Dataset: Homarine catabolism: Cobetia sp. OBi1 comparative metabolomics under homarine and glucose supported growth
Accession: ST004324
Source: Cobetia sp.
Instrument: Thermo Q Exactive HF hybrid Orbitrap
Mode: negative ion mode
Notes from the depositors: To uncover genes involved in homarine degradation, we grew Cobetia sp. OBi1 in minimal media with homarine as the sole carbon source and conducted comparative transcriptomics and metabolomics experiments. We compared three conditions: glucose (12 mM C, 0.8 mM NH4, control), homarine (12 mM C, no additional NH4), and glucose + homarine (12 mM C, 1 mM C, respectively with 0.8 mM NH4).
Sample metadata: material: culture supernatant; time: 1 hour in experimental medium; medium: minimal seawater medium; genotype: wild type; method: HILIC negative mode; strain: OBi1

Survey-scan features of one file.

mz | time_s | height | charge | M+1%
288.019 | 87 | 8.7e4 | - | -
239.060 | 87 | 8.3e4 | - | -
269.249 | 87 | 7.1e4 | - | -
235.098 | 87 | 5.7e4 | - | -
253.145 | 88 | 3.9e5 | - | -
105.045 | 88 | 2.9e5 | - | -
171.067 | 88 | 2.8e5 | - | -
157.051 | 88 | 2.3e5 | - | -
255.070 | 88 | 1.7e5 | - | -
198.079 | 88 | 1.4e5 | - | -
207.139 | 88 | 1.4e5 | - | -
224.056 | 88 | 1.3e5 | - | -
162.067 | 88 | 1.2e5 | - | -
169.061 | 88 | 6.2e4 | - | -
225.150 | 88 | 5.7e4 | - | -
255.026 | 89 | 3.3e5 | - | -
278.006 | 89 | 1.5e5 | - | -
294.180 | 89 | 7.5e4 | - | -
281.082 | 90 | 9.0e4 | - | -
305.083 | 90 | 7.8e4 | - | -
289.055 | 90 | 7.6e4 | - | -
237.129 | 91 | 2.8e5 | - | -
193.087 | 91 | 1.1e5 | - | -
269.140 | 91 | 8.6e4 | - | -
211.036 | 91 | 8.3e4 | - | -
281.151 | 92 | 2.1e5 | - | -
210.023 | 92 | 1.5e5 | - | -
255.103 | 92 | 1.2e5 | - | -
216.981 | 92 | 1.0e5 | - | -
171.139 | 93 | 3.2e5 | - | -
236.060 | 93 | 3.0e5 | - | -
269.083 | 93 | 1.8e5 | - | -
308.028 | 94 | 1.9e5 | - | -
249.033 | 94 | 1.9e5 | - | -
177.092 | 95 | 4.1e5 | - | -
202.108 | 95 | 3.6e5 | - | -
193.050 | 95 | 2.5e5 | - | -
209.097 | 97 | 4.1e5 | - | -
135.035 | 97 | 3.7e5 | - | -
235.122 | 97 | 3.3e5 | - | -
199.134 | 97 | 3.1e5 | - | -
283.638 | 97 | 2.4e5 | - | -
159.102 | 97 | 4.2e5 | - | -
227.617 | 97 | 3.3e5 | - | -
215.068 | 97 | 2.8e5 | - | -
146.097 | 97 | 2.7e5 | - | -
123.479 | 97 | 1.9e5 | - | -
230.013 | 98 | 3.7e5 | - | -
183.004 | 98 | 3.1e5 | - | -
63.961 | 98 | 3.0e5 | - | -
227.129 | 98 | 3.0e5 | - | -
109.941 | 98 | 2.0e5 | - | -
61.001 | 99 | 4.1e5 | - | -
155.107 | 99 | 3.2e5 | - | -
211.067 | 99 | 2.4e5 | - | -
287.039 | 99 | 2.3e5 | - | -
61.115 | 99 | 2.2e5 | - | -
77.969 | 99 | 2.1e5 | - | -
198.059 | 100 | 4.3e5 | - | -
227.614 | 100 | 3.5e5 | - | -
199.170 | 100 | 2.4e5 | - | -
167.107 | 100 | 1.6e5 | - | -
187.133 | 101 | 3.4e5 | - | -
181.123 | 101 | 2.9e5 | - | -
120.056 | 103 | 4.2e5 | - | -
145.051 | 103 | 3.6e5 | - | -
130.040 | 103 | 2.7e5 | - | -
165.019 | 104 | 2.5e5 | - | -
180.030 | 104 | 1.3e5 | - | -
65.013 | 105 | 4.1e5 | - | -
92.024 | 105 | 4.1e5 | - | -
225.023 | 105 | 3.1e5 | - | -
197.118 | 105 | 2.7e5 | - | -
82.029 | 105 | 2.7e5 | - | -
100.039 | 105 | 2.0e5 | - | -
151.112 | 105 | 1.5e5 | - | -
112.998 | 105 | 1.1e5 | - | -
89.042 | 105 | 8.6e4 | - | -
175.097 | 106 | 1.9e5 | - | -
101.023 | 106 | 9.1e4 | - | -
234.965 | 107 | 2.5e5 | - | -
278.916 | 107 | 1.8e5 | - | -
276.918 | 107 | 1.5e5 | - | -
117.928 | 107 | 1.4e5 | - | -
111.937 | 107 | 6.2e4 | - | -
185.027 | 108 | 4.2e5 | - | -
190.957 | 108 | 2.7e5 | - | -
182.009 | 108 | 2.5e5 | - | -
192.955 | 108 | 1.0e5 | - | -
170.118 | 109 | 3.1e5 | - | -
200.986 | 109 | 2.7e5 | - | -
112.985 | 109 | 2.1e5 | - | -
165.108 | 109 | 1.1e5 | - | -
230.013 | 109 | 3.2e5 | - | -
183.012 | 109 | 1.8e5 | - | -
242.997 | 109 | 1.3e5 | - | -
173.957 | 109 | 1.1e5 | - | -
145.123 | 109 | 9.1e4 | - | -
149.060 | 110 | 4.4e5 | - | -
155.071 | 110 | 2.5e5 | - | -
